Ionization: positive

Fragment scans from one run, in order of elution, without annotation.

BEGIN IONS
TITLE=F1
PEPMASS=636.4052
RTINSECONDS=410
89.0581 35
147.0324 35
177.1106 43
184.0709 206
230.0173 34
233.1421 34
263.1602 31
275.2351 35
309.1500 32
317.1580 42
332.1042 35
334.2058 30
361.7049 29
377.2248 33
391.1686 32
404.2658 34
413.2091 32
417.2222 43
423.2888 31
429.2664 34
450.2791 34
451.2880 31
482.2834 32
491.1188 30
491.7854 31
508.7636 30
509.3069 36
525.3140 39
550.2754 32
602.2572 33
633.4544 999
633.9264 83
634.4415 371
636.4067 870
END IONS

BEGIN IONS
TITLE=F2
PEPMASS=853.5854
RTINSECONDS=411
89.0566 8
99.1156 9
145.1031 13
156.9912 8
157.1098 11
175.0844 8
184.0725 25
210.1122 8
311.2734 13
364.1058 9
365.2148 11
368.1328 9
391.2961 11
408.2336 8
429.2557 8
431.2385 8
439.3598 8
475.7745 17
479.2659 8
494.2976 9
514.0377 9
525.3089 11
527.2777 11
545.7175 11
576.8138 9
711.7303 8
729.3644 9
849.5477 13
849.6382 13
849.7064 8
850.0335 13
850.5609 20
850.6358 18
851.5670 14
851.6092 11
853.5878 999
END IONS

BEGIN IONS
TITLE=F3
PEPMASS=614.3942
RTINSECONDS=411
89.0599 33
123.1097 38
133.0869 76
163.0475 24
166.0913 25
177.1139 39
181.0598 25
191.1797 27
204.0702 25
221.1427 52
264.1928 26
282.2781 32
295.0644 26
421.2835 29
434.2996 31
437.3637 25
443.3024 24
502.2643 29
568.2728 25
570.3091 39
571.2837 39
575.2204 38
588.3066 65
595.4387 43
603.4091 49
603.8977 37
604.4069 42
611.3246 34
611.3718 70
611.4584 66
611.9162 128
612.3841 29
612.4226 83
612.4827 26
612.5679 29
614.3938 999
END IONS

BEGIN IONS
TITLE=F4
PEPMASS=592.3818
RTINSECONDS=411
87.0405 14
89.0587 61
117.0919 22
133.0849 55
160.0464 19
177.1146 47
184.0709 13
210.1160 16
219.1398 16
254.1442 18
276.2268 12
281.2913 16
282.2686 18
327.2024 13
350.3109 13
375.2405 13
391.2309 12
401.2472 13
419.3299 18
435.3016 13
504.2761 17
553.2716 22
553.3101 16
578.3217 13
581.3941 28
582.3904 19
583.9806 13
589.4259 329
589.9014 106
589.9578 16
590.3089 15
590.3911 84
590.4341 121
590.5243 33
592.3799 999
END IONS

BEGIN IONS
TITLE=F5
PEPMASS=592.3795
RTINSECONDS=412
85.1001 13
89.0587 41
133.0835 60
166.0888 32
188.1026 23
189.1061 11
235.1285 13
241.1991 11
254.1408 18
281.1219 11
289.1586 17
310.3091 13
331.6860 12
334.1848 11
373.2080 12
395.3625 11
422.2386 11
430.2409 14
434.3051 14
461.2512 15
530.2581 11
559.0583 13
568.2256 12
571.7222 11
573.2516 11
581.3612 15
581.3845 22
581.8865 23
582.3820 19
585.3264 11
589.3035 18
589.4254 411
589.9008 82
590.4249 183
590.5140 19
592.3798 999
END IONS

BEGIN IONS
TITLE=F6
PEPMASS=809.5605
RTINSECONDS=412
124.9983 34
184.0724 573
185.0772 29
395.3721 16
438.2338 14
805.6044 21
806.6149 21
807.5710 12
809.5595 999
END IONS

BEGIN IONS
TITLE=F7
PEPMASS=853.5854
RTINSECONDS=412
95.0847 15
137.1332 12
161.1342 11
184.0723 28
199.2040 9
250.2252 9
253.0715 10
261.0516 9
295.1682 10
306.1819 9
353.2442 11
368.3328 10
390.3157 8
391.2904 11
395.3644 34
397.2635 10
453.7793 9
480.3894 9
481.2580 9
515.3567 9
541.3278 10
559.3027 9
561.5126 14
642.3027 9
762.0410 10
799.3693 9
804.3393 9
810.3724 8
849.6213 24
850.5387 9
850.6191 18
850.8861 10
851.4685 14
851.5399 21
851.6352 13
853.5880 999
END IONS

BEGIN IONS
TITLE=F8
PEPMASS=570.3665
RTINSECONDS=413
87.0461 11
89.0586 51
95.0837 23
117.0917 9
133.0867 43
144.0767 27
166.0889 12
177.1117 11
188.0993 20
210.1130 17
221.1380 9
232.1288 15
234.9895 10
254.1488 11
265.1626 12
302.6760 10
316.7333 9
330.7424 9
352.2444 10
391.1779 9
461.2601 11
461.7774 19
559.3779 39
559.8754 30
559.9150 10
567.3185 9
567.3730 26
567.8610 29
567.8901 35
568.3915 73
570.3659 999
END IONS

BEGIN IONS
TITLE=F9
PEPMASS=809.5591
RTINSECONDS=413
86.0935 22
125.0002 23
184.0725 569
185.0736 19
395.3660 15
473.2888 12
805.5016 16
805.6038 31
807.4832 11
807.5373 21
809.5598 999
END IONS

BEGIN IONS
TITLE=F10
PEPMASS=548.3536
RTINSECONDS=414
89.0595 50
97.0996 10
123.1137 9
131.0691 12
133.0830 26
144.0750 12
155.0992 18
166.0889 30
177.1103 26
188.1018 19
205.0137 8
207.1009 12
210.1142 17
221.1339 9
243.1635 10
254.1414 36
257.1098 9
263.0855 8
285.2711 11
428.2581 11
439.2549 20
451.7822 8
526.9745 8
537.3575 43
537.8649 36
545.3964 156
545.8724 39
546.3844 101
548.3530 999
END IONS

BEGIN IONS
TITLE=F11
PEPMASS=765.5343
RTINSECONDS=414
182.0563 5
184.0728 14
185.0794 7
197.1292 6
216.0974 6
253.0600 6
261.0394 8
453.2394 5
463.3314 5
465.7852 5
469.2348 6
473.3097 5
511.2673 5
541.3196 5
549.2738 6
550.2606 6
586.3190 8
647.3953 5
721.9563 8
745.5483 5
749.3532 6
749.5086 5
761.4990 6
761.5897 8
762.4833 6
762.5606 7
763.4014 7
763.4986 10
763.5782 9
765.5334 999
END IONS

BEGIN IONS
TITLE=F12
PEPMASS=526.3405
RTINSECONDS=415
85.0980 8
87.0469 8
88.0443 6
89.0585 42
133.0826 26
155.0965 16
166.0880 11
177.1122 29
188.1021 12
196.0844 6
197.2255 8
210.1156 6
221.1398 6
227.1277 6
232.1293 10
254.1451 13
283.1766 7
285.2818 7
308.2243 7
327.1986 6
377.2131 9
417.2360 8
417.7384 13
428.2615 6
507.3680 8
515.3375 9
515.8511 13
523.3331 40
523.8550 30
524.3522 19
524.4457 12
526.3404 999
END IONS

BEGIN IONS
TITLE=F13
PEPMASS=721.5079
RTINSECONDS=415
149.0907 5
184.0735 17
185.0777 6
256.2628 6
426.3091 5
534.3450 7
718.4702 11
718.5439 9
719.4526 14
719.5012 18
721.5073 999
END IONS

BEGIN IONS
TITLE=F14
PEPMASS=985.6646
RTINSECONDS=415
89.0589 7
473.1901 8
491.1965 6
728.4284 7
729.4358 8
981.7084 24
982.7242 12
983.6968 7
985.6644 999
END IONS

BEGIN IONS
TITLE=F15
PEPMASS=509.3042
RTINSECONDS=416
85.1020 21
113.0697 32
138.0312 50
147.0372 38
158.0923 32
160.0463 51
182.0569 78
204.0705 35
205.0134 42
237.1612 27
242.1588 22
249.0384 25
254.1848 34
256.2628 999
257.2657 143
368.3262 23
484.1175 20
509.3042 301
END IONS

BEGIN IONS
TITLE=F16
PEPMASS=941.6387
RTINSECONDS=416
89.0598 7
937.6840 20
938.6862 17
939.7001 6
941.6382 999
END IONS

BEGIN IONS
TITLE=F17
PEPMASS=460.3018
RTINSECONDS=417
89.0590 60
99.1175 6
102.0639 7
113.1336 8
133.0839 47
141.1645 9
144.0744 10
155.0971 16
160.0482 10
166.0919 12
177.1100 26
188.1008 18
189.0412 8
199.1279 12
205.0161 7
207.0499 6
210.1153 8
221.1332 17
232.1324 11
233.0661 6
286.2106 7
351.2021 19
375.1989 8
377.2192 7
415.2534 6
449.3073 9
449.8182 6
457.2927 42
457.3481 43
457.7961 62
458.2911 21
458.3444 16
458.8010 6
460.3001 999
END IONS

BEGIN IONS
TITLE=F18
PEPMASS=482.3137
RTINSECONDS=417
89.0589 44
91.0779 7
113.0651 7
133.0855 44
144.0739 21
147.0382 8
155.1020 8
166.0893 19
177.1132 19
188.1052 17
210.1157 11
221.1447 14
232.1276 11
254.1392 22
261.1386 8
265.1642 9
282.2821 7
286.2230 7
329.1803 7
330.2348 11
333.1813 10
351.1912 11
373.2116 28
373.7198 9
396.3565 7
425.2869 9
457.2890 13
463.0593 15
471.3199 36
471.8270 29
479.3081 56
479.8093 37
480.3149 20
480.3615 12
482.3137 999
END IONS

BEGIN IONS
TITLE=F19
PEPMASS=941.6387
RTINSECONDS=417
465.3350 5
937.6840 19
938.6878 18
939.6089 12
941.6371 999
END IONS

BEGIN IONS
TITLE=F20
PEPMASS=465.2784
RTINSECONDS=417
89.0588 66
118.9648 22
138.0330 126
139.0302 40
147.0370 183
160.0454 149
160.9871 40
161.0400 21
182.0576 177
183.0557 22
203.0029 26
204.0068 27
204.0705 138
205.0163 106
205.0727 29
226.0827 33
231.0277 43
235.0885 32
248.0944 33
249.0409 48
251.0392 20
257.1035 37
270.1105 55
292.1246 37
293.0710 65
337.0934 54
367.1691 119
367.6681 38
368.1679 32
381.1223 31
425.1476 46
465.2790 999
END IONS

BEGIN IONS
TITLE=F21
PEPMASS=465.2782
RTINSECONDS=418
89.0597 39
133.0850 29
138.0336 101
147.0378 112
159.0487 22
160.0443 145
160.9925 41
178.9993 25
182.0574 182
182.9461 32
204.0686 188
205.0170 101
205.0734 31
206.0189 30
206.0692 23
219.0352 20
222.0190 30
226.0844 89
229.0337 21
248.0985 34
249.0418 74
249.0986 20
257.1035 29
270.1108 39
293.0676 51
367.1703 122
367.6724 42
368.1719 21
425.1514 29
445.3589 20
462.3675 29
465.2808 999
END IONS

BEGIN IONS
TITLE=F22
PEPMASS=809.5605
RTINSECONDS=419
184.0729 38
805.6094 11
806.6066 7
809.5604 999
END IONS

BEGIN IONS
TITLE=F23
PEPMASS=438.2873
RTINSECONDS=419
85.1010 8
89.0588 19
102.0690 14
133.0854 33
144.0774 9
146.0406 6
146.0931 8
155.0991 9
157.0959 14
171.1195 7
177.1075 24
207.0526 12
210.1142 7
221.1387 11
231.1706 6
233.0649 11
239.1517 10
251.0849 15
259.0317 6
285.2813 7
299.0520 8
303.7082 9
310.3075 11
327.1581 10
329.1866 9
330.2385 9
351.3035 13
421.3397 15
422.3668 8
427.2969 8
435.2783 46
435.3641 10
435.7803 69
436.2791 38
436.3535 22
438.2871 999
END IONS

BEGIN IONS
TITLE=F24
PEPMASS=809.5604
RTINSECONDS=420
184.0721 25
805.6096 18
806.6052 12
809.5602 999
END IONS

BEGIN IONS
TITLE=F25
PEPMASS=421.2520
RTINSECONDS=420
85.1009 55
89.0585 49
138.0314 125
139.0319 18
146.0340 18
147.0375 141
158.9738 21
160.0453 173
160.9880 46
164.9835 27
178.9986 40
182.0578 155
182.9497 92
183.0583 33
184.9470 43
203.0759 25
204.0698 102
205.0145 72
226.0825 62
231.0314 28
235.0912 37
248.0338 26
249.0404 105
257.1005 26
292.0609 20
293.0700 50
323.1412 245
324.1448 27
337.0939 63
381.1222 77
401.2340 18
421.2510 999
END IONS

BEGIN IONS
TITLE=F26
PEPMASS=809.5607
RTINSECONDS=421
184.0721 80
805.6043 16
806.6133 7
809.5605 999
END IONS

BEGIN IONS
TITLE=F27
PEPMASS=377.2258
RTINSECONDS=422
85.1010 34
89.0578 29
97.1020 12
116.9646 24
137.0319 20
138.0325 79
146.0413 17
147.0360 87
158.9727 15
160.0450 54
160.9878 44
178.9996 35
182.0573 92
183.0573 15
204.0092 20
204.0716 45
205.0143 124
222.0152 16
223.0263 17
226.0864 27
231.0296 13
248.0380 21
249.0408 118
250.0469 19
257.1050 18
278.1186 19
279.1156 237
280.1149 35
292.0620 15
293.0658 75
294.0725 15
315.1636 15
319.0828 19
337.0915 76
339.1072 13
377.2251 999
END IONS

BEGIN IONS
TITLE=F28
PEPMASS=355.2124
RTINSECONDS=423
85.1009 99
99.1142 19
138.0322 188
147.0364 96
158.9685 21
160.0453 108
160.9883 65
161.0444 19
176.9983 37
178.0023 19
179.0000 105
182.0584 106
202.9985 20
204.0727 68
205.0153 150
222.0183 21
223.0217 33
231.0280 19
235.0900 41
247.0257 23
248.0322 39
249.0412 216
251.0440 29
256.1033 21
257.1017 382
258.1038 47
275.0560 27
293.0672 144
294.0760 19
295.0694 25
337.0892 108
338.1006 23
339.0926 22
353.3506 85
355.2131 999
END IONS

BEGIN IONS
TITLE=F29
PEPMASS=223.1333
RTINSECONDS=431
85.0821 21
85.0997 122
116.9625 127
125.0235 25
127.0507 20
132.9597 34
134.9761 52
158.9718 23
159.9692 37
160.1743 22
160.9890 102
169.9690 26
174.9938 22
176.9830 92
177.9560 20
178.9986 292
182.9622 38
190.9994 22
200.9730 55
203.0020 54
204.7883 21
205.0147 999
206.0143 109
207.0141 53
209.0057 24
210.1274 45
223.1300 48
END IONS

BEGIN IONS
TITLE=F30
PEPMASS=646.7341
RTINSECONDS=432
124.9971 23
133.0844 98
144.0777 22
160.9903 23
177.1128 38
184.0720 43
188.1004 51
210.1142 24
226.0844 40
249.0427 49
333.1863 37
628.0260 49
628.3622 48
628.6979 41
631.3475 48
632.0156 72
639.4060 57
639.7488 24
640.0572 30
643.0480 30
643.3785 34
643.4276 45
643.7488 25
644.0175 26
644.4482 22
644.6749 40
644.7209 22
645.0804 146
646.7346 999
END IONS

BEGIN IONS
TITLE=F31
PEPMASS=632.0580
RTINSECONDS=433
89.0600 64
133.0849 40
147.0352 26
160.0438 38
166.0902 31
177.1107 50
188.0999 23
199.1244 23
204.0716 52
205.0170 26
221.1124 21
221.1395 26
249.0385 22
325.2647 21
326.2750 27
333.1903 27
344.2501 22
613.3613 39
613.6860 33
616.6752 48
616.9989 39
624.7318 35
625.0753 25
625.4001 41
628.4116 68
628.7042 22
628.9081 72
629.0386 25
629.0869 27
629.4193 27
629.4572 27
630.0496 42
630.4062 171
632.0587 999
END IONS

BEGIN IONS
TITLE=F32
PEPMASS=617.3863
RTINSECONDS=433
89.0589 102
133.0851 82
147.0359 32
177.1124 51
210.1130 33
221.1384 39
227.9281 37
243.9371 39
245.9371 48
247.9321 41
254.9212 35
267.9417 32
269.9361 41
274.9300 32
285.9539 31
287.9446 55
289.9431 70
290.9267 32
291.9373 33
331.9522 76
344.2542 34
351.9607 44
393.9697 81
411.9824 31
415.9720 32
455.9896 41
475.9937 77
477.9897 60
540.0039 187
558.0163 66
610.0544 52
614.4088 31
615.3852 61
615.4335 43
615.7272 86
617.3820 999
END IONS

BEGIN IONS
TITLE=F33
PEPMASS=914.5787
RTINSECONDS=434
85.0996 20
89.0553 16
133.0859 42
144.0752 18
169.1922 15
177.1098 15
189.1110 11
205.0143 21
226.0899 14
227.1272 14
238.0003 11
258.0013 11
283.2627 64
284.2630 18
286.0805 11
333.1867 12
396.3329 13
404.7002 11
481.2646 12
485.3444 11
570.8053 11
585.3464 11
605.3683 11
683.3818 14
743.3667 11
881.5681 17
882.5781 14
887.0201 13
893.5262 12
898.9641 20
910.5267 14
910.6091 23
911.6199 47
912.0969 202
912.6081 224
914.5772 999
END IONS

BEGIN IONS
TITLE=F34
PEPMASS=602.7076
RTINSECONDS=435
89.0586 76
117.0909 23
133.0843 62
144.0779 31
147.0363 30
166.0899 25
177.1114 58
182.0551 20
188.1004 33
205.0157 21
210.1141 33
221.1359 20
232.1280 39
344.2549 22
377.2107 28
584.0025 32
584.3376 22
587.3137 28
587.6454 33
587.9964 38
588.3264 26
588.6469 21
595.3852 61
595.7094 38
596.0467 20
599.3525 40
600.6980 54
601.0530 101
602.7079 999
END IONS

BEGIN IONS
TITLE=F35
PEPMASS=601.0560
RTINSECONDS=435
89.0592 561
117.0887 281
133.0842 423
147.0395 161
160.0464 190
166.0891 190
188.1025 397
205.0165 255
210.1118 260
254.1398 192
265.1442 253
269.8347 164
377.2163 163
569.3244 235
583.9989 347
584.3355 480
584.6736 295
587.3169 342
587.6544 526
587.9885 235
595.7177 242
596.0501 168
598.4901 475
598.6812 456
599.0088 642
599.3420 377
599.4057 338
601.0486 999
END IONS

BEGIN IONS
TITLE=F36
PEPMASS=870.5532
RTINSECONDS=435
89.0599 23
131.0732 7
133.0878 9
137.0385 6
144.0737 7
166.0860 6
177.1110 11
184.0724 10
204.0760 8
221.1351 10
244.0331 7
283.2618 20
289.1605 7
333.1897 8
424.3461 6
446.3350 46
447.3414 6
449.3042 7
451.1640 5
546.4132 5
837.5264 5
837.5663 6
849.0262 7
859.5649 12
860.0743 8
866.5164 6
866.5571 8
866.6072 7
867.5358 15
867.5963 28
868.0708 148
868.5771 191
868.9835 6
870.5536 999
END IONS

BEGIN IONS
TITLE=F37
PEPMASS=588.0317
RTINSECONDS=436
89.0584 95
133.0836 69
138.0314 21
144.0750 63
147.0371 38
160.0441 35
166.0895 38
177.1115 62
188.1021 40
204.0734 22
205.0135 37
232.1325 22
235.7875 23
249.0403 32
506.2831 26
558.0179 28
569.3246 45
569.6583 35
569.9946 34
572.6422 40
572.9758 24
573.3110 28
573.6432 25
584.3810 21
584.6949 22
584.8815 29
585.3938 33
586.0350 54
586.3727 90
588.0312 999
END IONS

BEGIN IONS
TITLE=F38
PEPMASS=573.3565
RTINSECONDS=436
85.1022 30
89.0593 73
125.1305 17
133.0853 70
138.0330 23
144.0768 57
160.0457 27
166.0897 40
177.1107 57
182.0574 26
188.1011 47
204.0730 19
205.0126 18
210.1156 17
254.1414 37
313.8611 18
322.2383 27
344.2509 27
434.3059 45
434.8066 19
554.9837 25
557.9732 33
558.3057 22
558.6457 20
566.0305 26
570.0082 22
571.3522 45
571.4119 20
571.7022 55
573.3564 999
END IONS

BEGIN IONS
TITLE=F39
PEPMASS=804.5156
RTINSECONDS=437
89.0603 17
117.0888 5
133.0848 23
144.0755 5
161.1183 6
166.0892 5
177.1110 22
184.0726 21
199.1233 8
221.1377 13
265.1617 11
283.2620 34
309.1909 7
313.3114 6
357.3376 5
551.3052 7
785.5529 6
793.5244 10
794.0193 13
794.5266 6
801.5121 12
802.0355 222
802.5382 200
804.5137 999
END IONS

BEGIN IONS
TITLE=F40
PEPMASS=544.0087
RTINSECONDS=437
80.0552 19
85.0989 19
89.0598 103
102.0690 19
124.0803 43
133.0850 89
138.0305 43
144.0767 35
146.0937 24
147.0374 30
160.0459 31
166.0891 37
177.1098 46
182.0604 47
188.1022 45
204.0731 37
205.0198 30
210.1126 28
233.0464 20
249.0397 34
254.1395 42
333.1867 27
344.2534 29
377.2184 22
419.2219 24
537.0217 20
540.8560 30
541.3555 30
542.0009 96
542.3383 72
544.0050 999
END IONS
